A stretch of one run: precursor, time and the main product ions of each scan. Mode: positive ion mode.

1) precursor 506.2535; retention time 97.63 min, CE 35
[
489.134=100
487.503=4
]

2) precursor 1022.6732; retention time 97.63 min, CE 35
[
1005.551=100
995.722=6
987.581=11
924.603=6
910.761=10
910.038=8
908.645=5
907.960=6
892.432=37
891.519=11
874.621=16
864.677=12
863.802=8
846.842=4
846.134=5
795.604=12
794.803=4
761.214=5
686.500=67
685.450=49
682.443=17
681.437=7
668.595=9
667.524=7
663.351=5
583.426=11
582.185=5
555.396=18
554.486=11
552.235=4
527.297=4
451.386=4
442.490=4
441.348=10
396.180=6
395.263=5
]

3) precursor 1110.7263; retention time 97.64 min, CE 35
[
1093.610=4
1092.603=28
1070.286=4
1047.402=6
1046.760=100
1045.621=9
1044.585=14
1010.848=4
965.450=4
946.840=8
926.664=6
908.649=5
890.385=6
833.944=5
831.065=4
755.388=4
668.343=4
602.272=4
583.418=4
498.825=5
]

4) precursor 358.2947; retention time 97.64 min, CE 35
[
341.294=100
340.269=43
313.304=6
251.278=6
120.991=9
119.966=59
]

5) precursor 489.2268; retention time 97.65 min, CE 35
[
471.392=7
458.207=5
383.253=100
376.243=5
369.127=84
365.292=4
351.120=4
339.235=3
293.020=46
264.756=8
263.123=3
247.052=16
245.080=6
233.165=5
231.158=3
229.056=31
207.000=7
202.827=10
191.214=5
188.948=5
185.015=12
172.960=6
170.911=6
159.047=6
]

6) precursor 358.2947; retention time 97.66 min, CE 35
[
341.269=48
340.266=100
313.354=4
312.196=6
120.976=6
120.000=60
]

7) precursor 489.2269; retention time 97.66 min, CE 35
[
471.792=5
471.002=12
383.244=100
369.259=59
367.193=6
333.261=3
293.188=30
265.194=6
263.052=6
247.091=17
233.058=11
230.966=6
229.079=34
215.067=6
209.126=15
203.074=6
184.930=4
173.134=4
157.080=3
153.184=4
147.064=5
]

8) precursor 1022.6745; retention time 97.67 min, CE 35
[
1005.678=100
1004.138=10
995.554=8
910.774=10
892.261=25
887.311=7
874.296=6
873.421=6
864.667=6
863.871=5
846.444=16
795.584=11
779.241=6
776.608=13
734.427=9
700.479=7
695.282=3
686.420=54
685.777=34
682.454=18
668.617=18
664.568=32
663.369=6
654.706=12
564.581=16
554.281=31
537.237=13
509.618=6
481.285=13
460.417=5
456.472=5
442.311=12
]

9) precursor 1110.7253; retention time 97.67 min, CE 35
[
1092.588=20
1075.071=12
1046.930=100
1046.017=86
1044.812=14
1021.446=12
978.068=16
935.212=4
896.415=12
866.239=10
803.405=5
754.606=12
723.668=9
628.263=4
]

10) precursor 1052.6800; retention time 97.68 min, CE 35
[
1034.547=100
1016.544=12
939.755=6
923.636=7
921.707=4
919.538=5
903.438=4
893.306=8
824.566=7
810.689=16
808.183=4
806.726=5
792.688=4
778.554=5
703.569=4
701.437=7
697.546=8
685.413=40
675.615=5
665.310=15
619.432=4
612.034=5
598.449=44
594.552=8
580.215=4
576.324=4
570.284=12
569.372=4
554.504=4
552.095=14
483.377=19
455.444=4
437.304=4
409.043=4
370.325=6
368.363=5
]

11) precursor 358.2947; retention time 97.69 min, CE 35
[
341.341=100
340.239=44
313.303=7
312.361=5
120.960=9
119.910=60
]

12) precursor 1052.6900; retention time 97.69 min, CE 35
[
1034.598=100
1024.881=6
1016.576=18
939.265=3
923.718=5
921.559=10
903.685=6
893.608=5
838.526=3
824.584=7
810.670=12
808.441=3
707.469=4
703.179=3
701.521=6
697.660=5
693.445=4
685.495=32
683.514=6
665.295=13
612.343=7
598.375=32
594.355=10
579.952=7
552.324=12
536.232=4
483.588=10
441.124=4
437.317=4
370.084=6
]

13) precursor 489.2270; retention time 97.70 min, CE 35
[
471.278=15
470.299=4
457.140=4
383.236=100
369.125=58
293.167=49
265.034=12
263.123=8
247.175=27
233.113=9
231.032=5
229.082=27
209.114=13
207.124=7
202.949=10
197.178=4
185.032=4
157.018=5
]

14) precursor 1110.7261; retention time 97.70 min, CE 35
[
1092.489=34
1082.124=7
1075.701=4
1072.361=10
1046.933=100
1046.299=99
1044.865=28
1020.335=10
996.662=3
990.600=4
978.166=11
976.622=4
932.644=3
930.191=8
912.171=3
910.833=4
908.561=8
901.696=11
859.772=7
848.347=3
795.769=4
694.531=5
667.206=3
666.108=9
557.203=5
551.774=6
496.273=4
427.383=5
]

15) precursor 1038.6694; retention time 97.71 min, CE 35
[
1020.698=100
1010.521=6
1002.608=11
925.638=9
923.739=14
907.676=14
826.380=14
824.437=5
810.602=5
796.889=3
776.491=5
711.507=6
701.672=6
697.338=17
687.507=41
683.542=4
679.406=4
669.539=8
665.040=4
661.463=5
651.405=9
598.553=13
596.290=5
584.128=5
572.578=7
566.266=3
441.393=3
]

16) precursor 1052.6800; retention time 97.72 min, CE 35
[
1034.703=100
1034.036=11
1016.606=18
974.174=3
939.548=4
923.529=4
921.567=7
903.512=7
887.153=3
824.487=7
814.746=8
810.493=11
808.391=6
806.186=3
792.565=4
711.531=4
701.406=3
697.387=8
685.451=55
683.553=6
679.377=5
667.486=3
665.357=10
598.478=45
594.304=7
572.378=6
570.442=6
554.080=4
552.248=22
536.215=4
483.399=14
463.135=4
459.386=4
441.339=6
437.255=5
370.149=4
]

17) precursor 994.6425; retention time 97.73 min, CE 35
[
977.721=31
976.569=76
966.449=5
958.537=4
882.633=5
881.619=20
880.858=4
879.644=4
878.621=5
877.460=18
864.615=6
863.513=18
849.450=12
836.428=4
835.685=5
781.495=4
780.000=4
764.484=6
686.512=9
685.433=52
672.547=27
671.424=100
667.478=17
654.443=6
653.402=19
649.395=8
635.473=4
568.412=9
554.287=18
550.415=5
540.375=10
536.289=5
494.198=4
455.190=6
441.295=17
423.096=5
]

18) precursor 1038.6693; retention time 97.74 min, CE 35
[
1020.607=100
1002.623=12
993.475=3
925.639=4
923.649=6
907.618=6
879.568=5
826.524=9
824.728=11
810.572=16
794.383=8
792.485=5
778.594=4
711.396=8
701.662=6
697.351=11
693.454=5
687.464=29
685.325=5
683.577=3
679.220=5
669.492=6
661.675=4
651.216=6
598.572=6
584.226=3
580.255=4
572.429=7
556.374=4
443.284=3
423.131=4
]

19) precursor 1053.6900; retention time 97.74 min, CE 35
[
1035.604=100
1034.556=27
1017.731=10
939.219=5
924.613=4
923.569=11
921.546=7
904.487=6
894.621=4
827.164=4
814.609=5
811.399=17
810.562=7
791.573=13
790.500=4
709.767=5
707.390=3
698.705=9
697.329=8
694.326=5
693.206=4
686.541=29
685.180=34
680.241=11
665.136=8
599.509=11
598.549=18
594.453=4
576.389=9
570.609=5
555.140=4
553.376=5
552.276=14
483.501=11
441.258=14
438.105=8
]

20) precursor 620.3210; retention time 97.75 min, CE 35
[
601.501=4
489.300=100
488.655=10
440.319=3
439.350=15
383.152=5
369.165=9
293.091=6
]

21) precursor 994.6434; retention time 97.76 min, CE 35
[
977.609=62
976.598=55
967.727=8
966.640=8
959.399=8
949.464=6
882.570=20
881.576=16
880.323=6
878.551=13
877.422=10
864.376=8
863.518=19
850.448=13
849.542=15
845.266=7
836.514=8
835.300=7
781.629=7
780.575=9
764.424=8
686.526=27
685.477=64
672.435=57
671.376=100
667.467=19
654.456=12
653.360=17
649.516=6
568.410=8
555.294=6
554.269=18
536.059=6
455.335=9
442.265=6
441.356=25
]

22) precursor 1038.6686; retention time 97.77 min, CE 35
[
1020.658=100
925.612=5
923.663=7
907.645=5
889.580=7
810.613=19
794.634=5
792.579=4
711.672=4
710.981=5
701.484=13
697.484=7
694.566=5
687.463=18
683.347=5
679.455=6
669.602=6
667.422=4
598.331=6
580.361=4
554.344=7
552.155=9
538.457=6
469.293=7
397.457=4
395.416=4
338.318=3
]

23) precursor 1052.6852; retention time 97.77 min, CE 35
[
1035.678=100
1034.578=30
1025.845=6
940.012=10
922.914=9
921.563=6
893.614=8
876.546=9
824.795=5
821.056=16
811.721=11
809.292=5
807.370=5
778.657=6
712.221=7
697.219=7
686.565=56
685.554=21
676.439=6
667.756=5
666.243=8
637.403=6
599.570=25
598.406=16
595.337=10
594.596=9
573.372=6
555.521=9
553.076=13
527.412=8
508.334=6
455.413=14
442.510=7
438.348=8
370.080=5
329.222=9
]

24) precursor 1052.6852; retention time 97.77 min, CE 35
[
1036.849=51
972.854=20
925.773=58
885.467=26
873.049=26
840.887=37
812.716=34
811.354=51
791.589=48
717.350=39
677.189=41
600.607=16
599.490=100
594.975=30
553.364=26
484.094=31
459.445=17
441.238=35
341.742=18
]

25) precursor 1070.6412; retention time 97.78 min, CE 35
[
1052.554=94
1034.600=7
1024.731=10
1006.530=34
988.825=9
957.547=27
939.592=25
923.627=5
921.558=4
911.672=12
894.628=5
875.582=7
844.087=6
842.455=12
828.831=5
826.574=10
743.663=8
729.449=10
719.473=100
705.574=5
701.341=11
700.692=7
695.505=10
693.420=15
637.506=9
630.371=16
612.355=7
594.331=6
588.285=4
578.377=7
570.369=7
554.422=4
495.177=5
440.179=4
423.243=5
382.929=5
]

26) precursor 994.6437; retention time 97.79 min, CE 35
[
976.650=79
975.923=7
958.697=4
895.505=4
881.225=28
879.596=5
877.682=11
863.400=9
859.726=4
849.356=27
841.909=3
817.669=3
782.319=3
780.620=10
767.874=3
766.569=8
764.307=13
750.392=7
685.422=50
671.379=100
667.345=29
653.375=8
649.337=7
568.196=16
556.418=4
554.268=17
550.297=3
540.404=9
536.329=15
512.480=3
459.520=5
441.258=29
436.909=4
423.342=5
395.211=7
328.199=5
]

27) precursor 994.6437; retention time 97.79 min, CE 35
[
977.482=61
976.582=43
967.566=6
949.296=5
882.492=13
881.464=20
878.494=11
877.537=16
864.455=9
863.299=10
849.467=7
836.468=5
835.634=6
781.560=9
780.362=10
767.491=6
766.526=7
765.594=8
750.392=7
686.446=32
685.492=49
672.506=46
671.446=100
668.425=9
667.488=16
653.499=16
650.432=7
649.308=6
555.344=12
554.185=17
540.370=5
536.336=6
454.977=6
442.352=8
441.273=20
423.111=6
]

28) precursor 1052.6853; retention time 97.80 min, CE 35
[
1036.188=6
1035.550=100
1034.588=22
1017.777=12
1016.898=11
923.903=7
904.695=8
839.899=5
838.561=6
825.728=7
813.965=8
701.629=6
686.468=28
685.685=43
680.418=7
664.659=9
647.161=8
599.413=41
598.239=16
594.328=5
573.481=6
565.093=6
559.105=6
554.246=6
553.215=9
552.357=9
535.878=10
509.463=8
506.546=6
483.328=20
482.707=7
479.033=6
442.296=5
441.326=5
437.387=8
411.213=7
]

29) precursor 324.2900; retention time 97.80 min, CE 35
[
307.375=45
306.323=57
268.168=100
263.266=18
245.265=33
240.268=7
228.224=4
226.078=3
212.157=4
172.071=3
]

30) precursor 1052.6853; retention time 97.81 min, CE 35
[
1036.612=100
1035.900=9
1026.785=4
1018.836=6
941.630=5
923.443=8
910.184=4
905.343=4
877.209=4
840.509=7
812.731=5
811.724=6
792.615=7
743.774=5
711.317=4
703.607=7
695.266=7
687.479=18
686.464=23
685.506=5
684.455=5
677.342=5
675.443=8
666.180=4
600.355=21
598.172=15
596.172=6
571.483=6
570.397=4
555.206=4
554.343=4
552.371=9
483.508=10
464.222=7
458.009=4
329.163=7
]

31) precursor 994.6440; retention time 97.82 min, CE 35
[
976.537=87
966.664=5
958.679=7
895.668=4
881.556=31
879.689=4
877.670=9
863.511=22
849.495=8
845.563=4
835.459=9
782.461=5
780.558=13
766.538=6
764.392=7
750.361=7
746.365=4
732.321=4
685.499=62
671.475=100
667.449=19
653.413=22
649.394=8
635.379=5
568.315=9
554.387=20
540.298=7
536.312=8
522.317=5
455.114=4
441.309=20
423.181=7
395.028=4
342.097=3
]

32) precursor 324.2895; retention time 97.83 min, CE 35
[
307.268=66
306.344=62
268.213=100
263.136=23
254.120=4
245.291=39
240.292=7
221.179=4
212.067=4
186.051=3
161.126=4
]

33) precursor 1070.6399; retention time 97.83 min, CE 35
[
1052.599=91
1051.886=36
1034.819=17
1025.471=5
1007.698=14
1006.671=82
981.259=17
957.838=13
957.211=7
939.455=22
921.598=16
911.457=15
875.553=5
872.534=5
843.943=6
842.557=20
806.363=5
729.308=12
719.464=100
701.594=13
693.472=7
668.100=8
665.273=6
645.678=7
637.601=7
630.319=21
625.259=6
603.975=6
574.391=7
570.402=17
517.454=5
499.430=9
478.317=6
475.249=24
396.096=8
351.983=7
]

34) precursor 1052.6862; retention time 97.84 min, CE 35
[
1036.727=100
1018.584=8
990.740=5
980.648=7
966.337=9
935.788=19
895.968=7
895.242=44
879.742=20
851.540=18
850.238=4
831.952=22
816.572=27
812.646=9
798.558=10
792.583=10
704.729=5
699.488=7
694.121=16
687.576=43
686.456=7
685.672=16
662.013=9
660.820=7
649.011=10
600.597=30
599.037=10
553.477=20
485.516=6
484.192=19
481.308=24
461.356=11
410.129=12
311.278=15
302.889=11
]

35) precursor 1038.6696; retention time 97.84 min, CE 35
[
1021.688=100
1020.477=11
1003.682=16
924.605=16
923.584=6
908.593=7
827.631=6
826.423=4
825.512=8
824.371=4
811.550=12
810.569=12
712.370=5
711.456=15
698.358=11
697.634=8
694.612=5
688.602=6
687.502=23
686.604=6
685.621=5
679.733=5
671.696=4
670.560=5
669.335=5
652.381=6
651.405=5
599.397=3
598.440=8
586.456=4
584.741=4
580.171=3
572.191=5
553.415=5
484.317=5
469.300=4
]

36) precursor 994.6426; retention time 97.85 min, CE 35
[
976.492=85
966.512=9
958.528=7
895.606=4
881.494=24
877.513=15
863.521=25
849.548=10
845.438=4
835.518=8
834.757=3
782.475=3
780.387=7
768.463=4
766.454=7
764.361=10
750.409=6
685.444=69
671.503=100
667.458=20
653.459=17
649.397=5
635.310=9
631.302=4
568.242=8
554.344=21
550.297=6
540.343=6
536.256=9
526.472=3
522.322=5
455.201=5
441.312=20
427.400=4
423.195=6
342.151=4
]

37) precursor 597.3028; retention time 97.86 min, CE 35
[
579.310=100
578.594=43
569.682=9
561.409=27
550.405=10
493.334=9
490.196=11
478.408=8
466.531=14
455.323=5
438.251=4
426.338=5
423.345=4
383.800=5
366.297=13
351.026=5
337.137=27
293.243=5
276.318=8
205.193=9
]

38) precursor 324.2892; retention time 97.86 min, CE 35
[
307.301=100
306.338=82
268.157=83
263.211=32
245.304=32
242.221=7
240.088=11
228.119=5
212.250=6
179.167=4
175.016=3
172.105=3
163.060=3
144.081=3
]

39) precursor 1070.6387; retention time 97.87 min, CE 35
[
1052.585=70
1042.548=6
1034.465=11
1006.606=45
988.395=5
971.488=4
957.652=9
939.483=26
921.497=6
911.273=6
875.669=12
842.345=9
826.422=7
824.660=4
719.447=100
701.528=8
655.480=9
647.499=4
633.909=3
620.037=6
612.497=9
606.461=4
594.188=3
588.459=4
566.474=5
542.211=5
475.253=6
441.279=8
]

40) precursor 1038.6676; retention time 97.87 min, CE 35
[
1021.623=100
1020.609=17
938.680=5
924.627=5
910.586=5
907.893=7
850.779=6
826.278=5
811.611=24
810.517=17
794.549=5
792.588=6
779.613=7
712.528=7
711.358=10
698.415=8
697.347=11
694.176=6
688.527=10
687.518=11
684.532=13
680.456=7
679.260=8
666.436=5
651.574=9
599.246=17
597.983=5
594.982=5
587.337=4
584.898=6
584.114=5
581.617=5
566.076=6
537.851=5
447.337=5
429.446=4
]

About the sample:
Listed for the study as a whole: food metagenome, blank sample
MS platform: LTQ-FT (Thermo Fisher Scientific)
Sample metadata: food: Natto; organism: food metagenome
Dataset: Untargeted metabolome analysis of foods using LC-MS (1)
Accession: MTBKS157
